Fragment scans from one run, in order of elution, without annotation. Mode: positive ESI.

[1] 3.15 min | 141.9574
#mz, I(rel)
121.038, 999
104.062, 979
140.047, 940
103.046, 783
116.043, 783
118.928, 783
115.923, 705
130.060, 685

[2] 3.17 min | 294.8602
#mz, I(rel)
202.105, 999
145.046, 902
123.116, 714
102.090, 635
115.065, 451
159.064, 424
124.117, 341
99.042, 327
216.123, 262
128.103, 258
115.040, 253
105.043, 239
227.138, 235
121.095, 226
245.150, 221
169.088, 216
123.944, 207
133.124, 203
203.104, 203
134.093, 198
168.922, 198
160.068, 193

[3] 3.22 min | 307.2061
#mz, I(rel)
116.106, 999
202.106, 699
123.115, 493
145.046, 424
115.037, 410
216.119, 394
159.065, 309
99.041, 242
184.087, 135
142.121, 133
200.142, 124
169.101, 120
128.105, 111
75.029, 109
143.895, 107
113.894, 103
176.093, 101
266.162, 101
116.140, 99
192.087, 99
288.046, 99
204.104, 94

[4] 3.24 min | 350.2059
#mz, I(rel)
202.107, 999
145.049, 798
143.093, 685
216.121, 515
228.124, 394
217.124, 381
203.114, 376
324.211, 318
159.064, 251
59.896, 246
325.222, 246
126.062, 242
323.218, 224
208.052, 220
134.148, 215
55.961, 211
102.088, 211
115.038, 211
123.113, 211
160.983, 206
108.055, 197
114.050, 193

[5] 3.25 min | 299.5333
#mz, I(rel)
202.108, 999
123.116, 748
159.066, 631
216.124, 608
116.105, 603
145.047, 474
117.107, 430
102.106, 385
143.091, 335
160.068, 296
162.081, 296
140.141, 290
229.131, 273
67.063, 268
90.915, 262
99.048, 262
203.115, 257
100.047, 251
124.117, 251
184.135, 251
95.083, 240
126.054, 240

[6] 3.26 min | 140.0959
#mz, I(rel)
128.059, 999
84.023, 789
103.044, 679
126.085, 666
116.048, 641
129.064, 555
115.049, 518
134.061, 469
93.053, 456
117.051, 407
128.044, 259
88.021, 234

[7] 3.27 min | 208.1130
#mz, I(rel)
193.086, 999
180.088, 509
208.113, 509
115.055, 480
141.066, 431
117.062, 421
192.079, 392
194.093, 353
190.079, 333
178.074, 323
146.062, 304
120.953, 225
180.187, 69

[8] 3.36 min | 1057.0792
#mz, I(rel)
944.003, 999
88.025, 453
945.000, 435
1004.775, 435
134.038, 407
817.997, 398
185.104, 361
967.890, 361
949.255, 342
469.715, 333
480.985, 333
499.484, 333
741.856, 333
415.789, 314
480.888, 314
893.699, 314
930.698, 305
136.071, 296
1012.683, 278
775.382, 259
949.659, 240
784.649, 231

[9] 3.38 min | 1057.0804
#mz, I(rel)
943.998, 999
136.073, 796
136.049, 461
241.091, 365
57.059, 317
391.747, 299
279.041, 287
124.031, 281
623.898, 251
944.093, 239
497.880, 227
583.787, 215
132.902, 209
897.088, 209
708.710, 197
944.969, 191
556.763, 185
697.758, 185
945.959, 180
694.796, 174
699.631, 120
816.597, 114

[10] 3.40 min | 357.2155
#mz, I(rel)
143.092, 999
202.107, 847
216.122, 768
159.067, 538
123.116, 514
145.049, 376
157.033, 218
99.044, 201
160.073, 201
147.065, 195
245.156, 191
150.088, 188
355.246, 181
136.178, 178
241.143, 178
112.987, 175
117.127, 175
126.055, 175
160.066, 175
184.122, 175
117.865, 171
144.068, 171

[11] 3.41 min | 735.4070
#mz, I(rel)
298.195, 999
645.529, 408
268.089, 380
156.876, 367
216.130, 367
166.156, 353
581.383, 333
287.260, 326
334.996, 326
568.751, 306
258.014, 292
424.815, 285
394.822, 279
249.146, 272
392.866, 272
434.797, 272
223.092, 258
280.889, 251
398.016, 251
497.058, 251
302.025, 245
428.870, 245

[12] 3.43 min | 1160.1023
#mz, I(rel)
239.088, 999
240.087, 326
232.069, 198
107.962, 180
154.952, 170
239.028, 153
200.032, 149
184.014, 146
653.910, 146
753.437, 146
241.071, 135
185.063, 132
1156.621, 132
649.165, 125
850.157, 121
908.954, 118
968.484, 118
1010.214, 118
224.157, 114
499.315, 114
881.324, 114
944.985, 114

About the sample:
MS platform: maXis
Preparation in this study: Stock compounds (10 mM DMSO) pooled per row into methanol, diluted to 10 µM; Kinetex C18 column, 7 min water-acetonitrile gradient with 0.1% formic acid; Bruker maXis qTOF, positive ESI, data-dependent MS/MS.
Run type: standard
Dose: 10 µM
Extract: methanol
Title: NIH Pharmacologically Active Library
